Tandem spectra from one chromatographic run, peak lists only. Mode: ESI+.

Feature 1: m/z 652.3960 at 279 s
87.0445   0.064; 89.0598   0.379; 133.0868   1.000; 175.0968   0.049; 177.1136   0.407; 221.1374   0.086; 309.1931   0.077; 635.3879   0.259; 636.3862   0.055; 652.4046   0.088

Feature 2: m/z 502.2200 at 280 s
70.0659   0.400; 109.0255   0.074; 110.0613   0.154; 127.0427   0.184; 128.0714   0.272; 130.0862   0.571; 187.0660   0.091; 238.1139   0.078; 256.1201   0.525; 274.1302   1.000

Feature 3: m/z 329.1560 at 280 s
89.0591   0.484; 100.1148   0.491; 124.0427   0.606; 133.0886   1.000; 164.1224   0.568; 165.0799   0.576; 174.0537   0.430; 177.1173   0.476; 238.0744   0.461; 294.2135   0.522

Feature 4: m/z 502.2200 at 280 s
70.0643   0.522; 70.0696   0.187; 127.0398   0.219; 128.0712   0.194; 130.0862   0.700; 187.0626   0.219; 256.1189   0.453; 256.1315   0.221; 274.1196   0.495; 274.1322   1.000

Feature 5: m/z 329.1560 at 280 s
89.0584   1.000; 89.0650   0.721; 91.0522   0.464; 177.1109   0.504; 187.0547   0.454; 220.1450   0.445; 222.9717   0.474; 232.0409   0.889; 271.1719   0.445; 311.1393   0.948

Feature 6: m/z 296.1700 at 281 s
199.1005   0.178; 214.1229   1.000; 215.1261   0.074

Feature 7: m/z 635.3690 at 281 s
89.0612   0.632; 131.0686   0.083; 133.0867   1.000; 134.0887   0.055; 175.1003   0.042; 177.1123   0.260; 177.1226   0.057; 221.1383   0.074; 503.7578   0.052; 635.3704   0.051

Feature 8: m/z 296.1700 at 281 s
199.0999   0.166; 214.1228   1.000; 215.1252   0.081

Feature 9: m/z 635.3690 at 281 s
87.0454   0.165; 89.0596   0.437; 89.0676   0.199; 133.0871   1.000; 175.1006   0.079; 177.1138   0.480; 178.1188   0.090; 221.1432   0.078; 278.0901   0.075; 635.3782   0.137

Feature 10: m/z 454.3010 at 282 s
214.1442   0.135; 241.1917   1.000; 242.1996   0.069; 436.2647   0.050

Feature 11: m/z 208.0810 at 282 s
84.9604   1.000; 152.0658   0.092; 165.0703   0.044; 192.0809   0.092; 193.0821   0.138; 193.0929   0.573; 206.1018   0.057

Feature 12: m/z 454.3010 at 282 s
196.1351   0.101; 214.1358   0.042; 214.1488   0.119; 215.1625   0.045; 241.1918   1.000; 242.1912   0.065; 242.2041   0.050; 351.2025   0.045; 385.2455   0.041

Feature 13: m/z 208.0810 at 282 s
84.9595   1.000; 165.0703   0.150; 166.0829   0.043; 191.0692   0.045; 192.0837   0.059; 193.0889   0.644

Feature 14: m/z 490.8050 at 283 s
114.0944   1.000; 152.1116   0.327; 162.0724   0.529; 183.1248   0.327; 195.1181   0.375; 275.1168   0.308; 354.1268   0.298; 362.2107   0.298; 399.1752   0.404; 428.1601   0.269

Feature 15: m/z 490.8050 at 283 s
223.0707   0.652; 223.1446   0.834; 293.1673   0.606; 295.1798   1.000; 309.1250   0.712; 333.0687   0.621; 428.2644   0.606; 435.2948   0.909; 455.2205   1.000; 483.1760   0.621

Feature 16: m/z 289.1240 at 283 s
148.0764   0.105; 160.0638   0.161; 160.0778   0.127; 175.0888   0.199; 176.0729   0.089; 187.0853   0.067; 213.1059   0.052; 243.1494   1.000; 244.1524   0.147; 274.1334   0.059

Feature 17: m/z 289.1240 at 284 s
133.0537   0.119; 148.0761   0.244; 160.0638   0.202; 160.0738   0.235; 174.0896   0.092; 175.0862   0.406; 176.0751   0.110; 187.0871   0.121; 228.1248   0.100; 243.1500   1.000

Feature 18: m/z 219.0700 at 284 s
55.0562   0.164; 79.0559   0.171; 92.0533   0.283; 118.9208   0.178; 120.0404   0.467; 120.0503   0.535; 138.0579   1.000; 161.0568   0.217; 167.0569   0.233; 191.0724   0.164

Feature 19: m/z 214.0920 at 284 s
106.0622   0.042; 198.0920   0.551; 199.0989   1.000; 200.1008   0.046; 200.1110   0.061

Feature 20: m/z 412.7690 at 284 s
114.0894   1.000; 114.0966   0.737; 115.0974   0.326; 209.1681   0.312; 210.1487   0.591; 223.2628   0.245; 228.1659   0.318; 280.0852   0.251; 322.2629   0.226; 384.9904   0.215

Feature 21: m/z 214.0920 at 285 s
106.0655   0.091; 198.0924   0.601; 199.0999   1.000; 200.1115   0.084

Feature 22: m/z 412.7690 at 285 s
114.0921   1.000; 131.1174   0.136; 147.1169   0.119; 196.1365   0.156; 220.1931   0.146; 228.1619   0.203; 268.2242   0.158; 323.2415   0.220; 326.3001   0.171; 373.1288   0.127

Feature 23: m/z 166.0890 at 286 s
71.0568   0.064; 79.0567   0.050; 84.9614   1.000; 92.0588   0.047; 124.0961   0.072; 140.0638   0.162

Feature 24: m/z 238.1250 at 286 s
95.0394   0.086; 119.0934   0.054; 128.0635   0.073; 140.0315   0.041; 142.0739   0.091; 156.0789   1.000; 156.0860   0.889; 157.0833   0.238; 175.0221   0.041; 224.0493   0.046

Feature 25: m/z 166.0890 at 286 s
55.0550   0.134; 79.0568   0.047; 83.0874   0.063; 83.0920   0.045; 84.9582   0.619; 84.9639   1.000; 113.9684   0.072; 139.0550   0.095; 151.9938   0.043; 152.0643   0.053

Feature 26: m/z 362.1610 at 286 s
183.1282   0.585; 189.1114   0.585; 221.0245   0.614; 288.1238   0.642; 289.1258   0.871; 299.2215   0.700; 301.1196   1.000; 305.1506   0.900; 317.1325   0.800; 345.1964   0.900

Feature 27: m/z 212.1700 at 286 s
95.0827   0.370; 95.0876   1.000; 130.1179   0.329; 130.1268   0.981; 182.1002   0.394; 186.2187   0.169; 196.1129   0.955; 197.1109   0.205; 197.1212   0.308; 210.1387   0.210

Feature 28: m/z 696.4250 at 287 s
89.0599   0.443; 131.0746   0.180; 133.0864   1.000; 175.1007   0.093; 177.1129   0.849; 178.1230   0.102; 221.1395   0.211; 265.1656   0.088; 353.2356   0.097; 679.4135   0.625

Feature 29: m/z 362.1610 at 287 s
98.0682   0.496; 146.0052   0.480; 149.0266   0.422; 160.0775   0.761; 227.1092   0.455; 263.1423   0.414; 280.1345   0.653; 305.1391   1.000; 307.1532   0.595; 345.2644   0.422

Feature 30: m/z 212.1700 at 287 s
55.0559   0.141; 67.0540   0.327; 83.0864   0.320; 95.0854   1.000; 95.0912   0.488; 112.1144   0.255; 130.1193   0.405; 130.1263   0.799; 182.0988   0.167; 196.1127   0.181

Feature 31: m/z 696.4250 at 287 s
89.0601   0.324; 133.0869   1.000; 133.0950   0.271; 175.0965   0.105; 177.1097   0.280; 177.1198   0.254; 265.1623   0.104; 679.4160   0.428; 680.4291   0.095; 696.4274   0.148

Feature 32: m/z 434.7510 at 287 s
105.0750   0.387; 113.1178   0.345; 140.1116   0.454; 163.0473   0.597; 221.1218   0.370; 237.0574   0.521; 255.0710   0.882; 371.2699   1.000; 386.2016   0.487; 387.9520   0.403

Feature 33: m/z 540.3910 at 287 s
114.0915   0.317; 266.2209   0.315; 283.2347   0.308; 323.2346   0.250; 340.2635   0.655; 341.2478   0.962; 393.2828   0.246; 410.3029   0.344; 523.3881   1.000; 524.3814   0.289

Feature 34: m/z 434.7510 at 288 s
190.1786   0.478; 215.1457   0.533; 264.1694   0.533; 321.2145   1.000; 326.1909   0.766; 333.2091   0.744; 346.1813   0.533; 354.1170   0.667; 390.0937   0.500; 417.2846   0.456

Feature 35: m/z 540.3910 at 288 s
114.0907   0.392; 210.1473   0.466; 340.2617   0.855; 341.2455   1.000; 392.2923   0.421; 410.3080   0.608; 413.3497   0.445; 522.3986   0.660; 523.3842   0.979; 523.4044   0.456

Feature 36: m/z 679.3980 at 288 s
87.0420   0.069; 89.0604   0.735; 131.0743   0.206; 133.0871   1.000; 177.1045   0.079; 177.1147   0.158; 314.1117   0.053; 481.5483   0.052; 541.2106   0.067; 551.2538   0.052

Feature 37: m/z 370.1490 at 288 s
109.0320   0.808; 112.1155   0.705; 118.0833   0.693; 214.0397   1.000; 224.1745   0.743; 234.0796   0.808; 242.0207   0.539; 243.0622   0.975; 288.1219   0.590; 289.1296   0.628

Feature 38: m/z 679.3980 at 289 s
89.0580   0.611; 131.0741   0.095; 133.0827   0.292; 133.0885   1.000; 177.1120   0.620; 178.1104   0.101; 381.7737   0.209; 435.0398   0.132; 493.3334   0.150; 679.3910   0.465

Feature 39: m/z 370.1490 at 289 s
114.0916   1.000; 199.0189   0.448; 201.9008   0.494; 210.1428   0.652; 211.0953   0.460; 212.1026   0.414; 264.2003   0.483; 288.2044   0.460; 289.1246   0.678; 353.2624   0.552

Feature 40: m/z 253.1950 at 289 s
111.0450   0.103; 126.1251   0.213; 126.1338   1.000; 137.0411   0.230; 171.0929   0.836; 171.1594   0.198; 172.0736   0.145; 212.1152   0.108; 223.1354   0.097; 240.1319   0.169

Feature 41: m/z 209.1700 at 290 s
83.0878   0.118; 91.0556   0.061; 107.0887   0.054; 127.1240   1.000

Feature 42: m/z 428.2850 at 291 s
114.0916   1.000; 166.1247   0.053; 227.1748   0.132; 227.1849   0.050; 228.1602   0.350; 245.1814   0.080; 279.1992   0.052; 279.2096   0.151

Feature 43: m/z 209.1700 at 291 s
83.0573   0.079; 83.0900   0.179; 84.9630   0.123; 85.9708   0.045; 118.0743   0.053; 122.9542   0.049; 123.0428   0.070; 127.1246   1.000; 128.1335   0.102; 181.0701   0.054

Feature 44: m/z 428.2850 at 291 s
114.0918   1.000; 115.0973   0.099; 184.1329   0.048; 184.1404   0.112; 209.1660   0.043; 228.1615   0.422; 233.1690   0.047; 245.1884   0.067; 245.1958   0.128; 332.1330   0.046

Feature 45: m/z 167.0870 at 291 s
79.0545   0.239; 80.0517   1.000; 82.0552   0.482; 82.0649   0.289; 84.9551   0.224; 84.9603   0.917; 91.0576   0.254; 94.0638   0.204; 95.0587   0.191; 139.0595   0.205

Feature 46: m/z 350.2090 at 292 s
114.0918   1.000; 114.0997   0.767; 117.0740   0.523; 149.0350   0.639; 171.0894   0.484; 213.1980   0.770; 237.1088   0.712; 332.2317   0.605; 333.1595   0.487; 333.1748   0.490

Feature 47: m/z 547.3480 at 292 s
114.0964   0.929; 137.1085   0.766; 216.0724   0.656; 238.1216   0.704; 274.1292   0.845; 297.2101   1.000; 381.4417   0.766; 417.6736   0.735; 423.3058   0.813; 455.6963   0.813

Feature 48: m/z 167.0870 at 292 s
77.0408   0.272; 79.0569   0.195; 80.0490   0.464; 81.0656   0.201; 82.0561   0.529; 82.0696   0.379; 84.9599   1.000; 84.9672   0.179; 94.0677   0.437; 95.0645   0.241

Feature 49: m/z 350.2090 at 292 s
100.1229   0.479; 114.0872   0.529; 114.0958   1.000; 168.1419   0.538; 183.1127   0.731; 194.0754   0.437; 201.1105   0.476; 235.1420   0.546; 269.1575   0.429; 333.1718   0.479

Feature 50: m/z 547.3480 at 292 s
121.0661   0.555; 143.0019   1.000; 240.1452   0.555; 244.1124   0.833; 372.2453   0.861; 386.3348   0.597; 407.2434   0.750; 455.3478   0.764; 479.2780   0.597; 503.2935   0.625

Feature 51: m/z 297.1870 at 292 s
83.0872   0.131; 88.0373   0.118; 98.0247   0.347; 155.1193   0.149; 170.1183   0.828; 180.1036   0.405; 180.1390   1.000; 197.1300   0.085; 198.1498   0.419; 237.1950   0.175

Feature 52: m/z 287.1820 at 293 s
108.0443   0.040; 123.0548   0.130; 205.1335   1.000; 206.1378   0.127

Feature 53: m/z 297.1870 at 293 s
83.0859   0.125; 88.0396   0.134; 98.0249   0.417; 155.1170   0.144; 170.1186   0.796; 180.1043   0.460; 180.1399   1.000; 198.1509   0.565; 215.1404   0.116; 237.1966   0.164

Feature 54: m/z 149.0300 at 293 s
77.0381   0.924; 77.0442   0.394; 105.0347   1.000

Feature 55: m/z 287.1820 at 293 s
98.1020   0.095; 123.0573   0.617; 124.0594   0.144; 132.0811   0.113; 135.1180   0.122; 161.0825   0.097; 187.0760   0.099; 205.1296   0.623; 205.1406   1.000; 206.1377   0.216

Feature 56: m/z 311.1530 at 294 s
154.1257   0.336; 167.0417   0.137; 172.1409   0.198; 229.1136   0.147; 230.1082   0.112; 230.1251   0.196; 240.2013   0.178; 253.1471   0.131; 254.2117   1.000; 293.1717   0.221

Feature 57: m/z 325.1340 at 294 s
98.0619   0.104; 109.0676   0.122; 149.0960   0.123; 197.0740   0.121; 197.0838   0.158; 198.1503   1.000; 199.1550   0.233; 225.1606   0.233; 243.1222   0.103; 307.1729   0.245

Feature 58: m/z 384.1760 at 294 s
100.1135   0.506; 112.1145   0.482; 114.0943   0.556; 258.0525   0.494; 281.1385   0.580; 284.1411   0.519; 285.1372   0.506; 295.1258   0.519; 357.2610   1.000; 357.2808   0.494

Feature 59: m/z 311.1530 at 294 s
112.1161   0.218; 136.0723   0.246; 154.1231   0.399; 211.0961   0.368; 212.0934   0.431; 230.1165   0.674; 240.1961   0.313; 254.2123   1.000; 254.2222   0.304; 293.1692   0.242

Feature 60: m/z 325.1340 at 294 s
70.0700   0.172; 161.1027   0.138; 179.1055   0.215; 197.0837   0.355; 198.1492   1.000; 225.1602   0.128; 243.1085   0.121; 243.1248   0.215; 265.1398   0.161; 307.1602   0.140

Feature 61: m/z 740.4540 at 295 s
89.0598   0.341; 133.0858   1.000; 177.1144   0.538; 219.1300   0.099; 221.1379   0.165; 265.1643   0.111; 397.2456   0.049; 679.4162   0.047; 723.4380   0.612; 724.4490   0.247

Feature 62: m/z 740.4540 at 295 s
89.0601   0.343; 133.0861   1.000; 175.0939   0.127; 177.1110   0.432; 219.1225   0.078; 221.1371   0.140; 265.1628   0.066; 309.1924   0.085; 723.4406   0.955; 724.4356   0.226

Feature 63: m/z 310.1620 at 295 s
113.0187   0.143; 211.0904   1.000; 212.0922   0.071; 228.1159   0.299; 293.1685   0.045

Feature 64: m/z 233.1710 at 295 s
69.0453   0.624; 151.1237   1.000; 152.1276   0.041

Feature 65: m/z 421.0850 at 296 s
149.0213   0.544; 149.0292   0.408; 171.0116   0.084; 207.0655   1.000; 208.0697   0.049; 229.0487   0.823; 230.0564   0.059; 363.0595   0.059; 363.0789   0.085

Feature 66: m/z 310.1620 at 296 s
113.0182   0.150; 211.0903   1.000; 212.0939   0.052; 228.0994   0.052; 228.1118   0.219; 228.1216   0.150; 293.1714   0.041

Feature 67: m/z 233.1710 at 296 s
69.0449   0.709; 151.1239   1.000

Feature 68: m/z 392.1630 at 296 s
100.1102   0.392; 114.0902   0.431; 122.0622   0.422; 136.1155   0.392; 146.0652   0.422; 178.0955   0.461; 255.1051   0.431; 273.0958   0.618; 339.2799   0.569; 340.2019   1.000

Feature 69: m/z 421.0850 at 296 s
149.0251   0.620; 171.0094   0.131; 207.0666   0.881; 229.0490   1.000; 230.0496   0.060; 317.0637   0.104; 363.0764   0.109

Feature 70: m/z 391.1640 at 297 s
149.0789   0.729; 190.1283   1.000; 208.0634   0.882; 233.1526   0.780; 236.0637   0.848; 256.1360   0.780; 288.1158   0.661; 292.1578   0.729; 339.2768   0.678; 377.0894   0.763

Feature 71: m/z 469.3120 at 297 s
114.0873   0.229; 114.0959   1.000; 115.1015   0.176; 210.1478   0.515; 268.2150   0.337; 268.7159   0.307; 324.7581   0.731; 340.2632   0.233; 435.3386   0.238; 453.3690   0.422

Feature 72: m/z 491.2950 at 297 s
217.9381   0.908; 230.1749   0.429; 244.1998   0.612; 294.7383   0.918; 340.2134   0.622; 402.2413   1.000; 410.1379   0.592; 415.1416   0.531; 456.2873   0.449; 481.8651   0.959

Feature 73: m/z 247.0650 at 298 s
121.0282   0.273; 131.0858   0.319; 135.0847   0.207; 141.0689   0.479; 144.0586   0.294; 145.0615   0.217; 145.0682   0.200; 159.0817   0.640; 187.0744   0.461; 188.0841   1.000

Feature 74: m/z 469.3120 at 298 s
114.0927   1.000; 115.0977   0.130; 196.1658   0.151; 227.1761   0.186; 228.1595   0.297; 268.2101   0.313; 276.7318   0.190; 324.7601   0.336; 341.2433   0.198; 436.3132   0.130

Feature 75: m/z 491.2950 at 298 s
193.0472   0.452; 243.0275   0.490; 324.1785   0.760; 336.2336   0.450; 361.1174   0.450; 364.1455   0.450; 377.1914   0.633; 415.1221   1.000; 427.2840   0.870; 446.2663   0.510

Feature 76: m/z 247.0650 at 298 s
121.0279   0.247; 131.0862   0.380; 141.0714   0.255; 144.0551   0.189; 145.0655   0.319; 159.0837   0.897; 173.0611   0.161; 187.0747   0.744; 188.0817   1.000; 189.0554   0.196

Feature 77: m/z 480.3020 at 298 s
209.1694   0.280; 279.2053   0.282; 295.2010   0.372; 351.2494   0.294; 351.7431   1.000; 352.2432   0.307; 407.7991   0.268; 408.2805   0.862; 408.2954   0.472; 408.7829   0.341

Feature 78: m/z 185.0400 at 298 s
140.0509   0.318; 167.0609   1.000; 168.0618   0.107; 168.0728   0.048

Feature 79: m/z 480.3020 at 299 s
279.2032   0.341; 335.7606   0.319; 351.2559   0.411; 351.7391   0.584; 359.7570   0.280; 407.7887   0.541; 408.2826   1.000; 408.7869   0.292; 437.2224   0.292; 480.3072   0.421

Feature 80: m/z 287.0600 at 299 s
134.0926   0.099; 160.0700   0.109; 172.0685   0.237; 187.0757   0.135; 187.0845   0.292; 188.0689   0.125; 206.1501   0.140; 240.1751   0.138; 269.1667   1.000; 270.1769   0.102

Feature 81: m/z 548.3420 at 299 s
89.0601   0.246; 89.0665   0.299; 99.0807   0.166; 133.0871   1.000; 143.1032   0.174; 151.0971   0.184; 177.1198   0.171; 231.1566   0.150; 435.3269   0.257; 531.3521   0.167

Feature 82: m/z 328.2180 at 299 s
109.1070   0.073; 133.1046   0.184; 151.1125   0.091; 154.1251   0.277; 172.1330   0.745; 208.9957   0.057; 246.1766   0.060; 254.2123   1.000; 255.2169   0.217; 255.2340   0.055

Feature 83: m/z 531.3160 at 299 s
89.0608   0.912; 89.0688   0.165; 99.0846   0.272; 133.0850   1.000; 133.0902   0.521; 143.1045   0.149; 151.0987   0.121; 177.1115   0.144; 239.1535   0.233; 249.1392   0.116

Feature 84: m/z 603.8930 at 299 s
120.0514   1.000; 196.1117   0.469; 365.2043   0.406; 389.8090   0.391; 470.1602   0.328; 494.2086   0.320; 522.0007   0.305; 553.3777   0.664; 584.1830   0.891; 596.3688   0.312

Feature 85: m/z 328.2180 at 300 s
109.1008   0.074; 133.1023   0.236; 151.1120   0.137; 154.1248   0.335; 161.0949   0.125; 172.1348   0.781; 179.1061   0.170; 246.1790   0.075; 254.2133   1.000; 255.2145   0.117

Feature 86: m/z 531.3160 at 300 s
89.0617   1.000; 99.0791   0.181; 131.0708   0.194; 133.0861   0.825; 160.1390   0.088; 169.0554   0.105; 195.1307   0.150; 283.1837   0.110; 316.1245   0.113; 323.1562   0.103

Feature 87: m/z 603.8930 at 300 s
305.1591   0.653; 430.6584   0.653; 434.0830   0.493; 437.7605   0.666; 492.2042   1.000; 518.3870   0.626; 527.2424   0.547; 562.3923   0.653; 568.9540   0.547; 579.9825   0.613

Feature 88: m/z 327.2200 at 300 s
95.0910   0.144; 114.0908   1.000; 114.0982   0.236; 155.1304   0.431; 172.1279   0.140; 212.9700   0.166; 227.1818   0.175; 254.2088   0.433; 254.2212   0.347; 309.2110   0.166

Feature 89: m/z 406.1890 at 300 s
307.1527   0.064; 347.1853   0.103; 365.1949   1.000; 366.1955   0.153; 406.1888   0.059

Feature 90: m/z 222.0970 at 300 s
118.0626   0.050; 132.9992   0.062; 179.0809   0.044; 191.0706   0.078; 191.0800   0.065; 194.1000   0.062; 206.0970   0.079; 207.1057   1.000; 207.1152   0.334; 208.1047   0.133

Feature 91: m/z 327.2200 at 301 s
93.0694   0.138; 114.0919   1.000; 114.0983   0.231; 141.1056   0.141; 148.1231   0.156; 154.1252   0.149; 155.1294   0.340; 172.1385   0.215; 196.1695   0.165; 246.1481   0.146

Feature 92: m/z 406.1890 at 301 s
347.1835   0.072; 365.1960   1.000; 366.1935   0.098

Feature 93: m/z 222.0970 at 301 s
105.0696   0.093; 106.0779   0.114; 119.0877   0.094; 181.1354   0.102; 194.0960   0.102; 206.0985   0.278; 207.1046   1.000; 208.1119   0.097; 208.1250   0.088; 220.1143   0.099

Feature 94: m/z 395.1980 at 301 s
89.0599   1.000; 109.0695   0.167; 114.0910   0.160; 133.0798   0.169; 133.0859   0.335; 133.0929   0.320; 144.0733   0.184; 177.1160   0.307; 275.1108   0.208; 323.2694   0.154

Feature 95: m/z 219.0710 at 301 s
107.0482   0.480; 107.0555   0.243; 115.0577   0.198; 131.0459   0.217; 131.0564   0.225; 144.0593   0.312; 145.0679   0.363; 145.0993   0.204; 155.0858   0.237; 158.0744   1.000

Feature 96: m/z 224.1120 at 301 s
96.9425   0.212; 97.9702   0.615; 103.0245   0.188; 121.0299   0.469; 149.0268   0.563; 153.0712   0.183; 208.1172   1.000; 209.1155   0.781; 209.1273   0.512; 210.1289   0.192

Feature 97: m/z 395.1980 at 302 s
89.0610   1.000; 112.1186   0.148; 133.0883   0.336; 144.0677   0.130; 144.0764   0.286; 166.0888   0.199; 177.1163   0.828; 243.1054   0.141; 268.2118   0.137; 378.2517   0.141

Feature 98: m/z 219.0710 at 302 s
107.0502   1.000; 131.0503   0.250; 132.0561   0.136; 145.0645   0.349; 145.0737   0.125; 145.1005   0.148; 145.1103   0.187; 153.0758   0.122; 158.0733   0.582; 173.0967   0.204

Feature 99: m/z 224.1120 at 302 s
97.9737   0.208; 121.0302   1.000; 149.0178   0.200; 149.0263   0.575; 152.0646   0.174; 168.0928   0.120; 182.0963   0.131; 208.1077   0.436; 208.1169   0.187; 209.1219   0.883

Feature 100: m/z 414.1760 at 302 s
114.0914   1.000; 149.0281   0.352; 207.0645   0.462; 209.0913   0.346; 229.1611   0.295; 281.1442   0.417; 314.1309   0.301; 325.0695   0.385; 368.2067   0.269; 386.0996   0.308

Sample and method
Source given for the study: cover crops
Preparation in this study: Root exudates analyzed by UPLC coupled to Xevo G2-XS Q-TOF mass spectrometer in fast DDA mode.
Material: root exudate
Study: CoverCrop RootExudates LCMS/MS DDA
Keywords: cover crops
Repository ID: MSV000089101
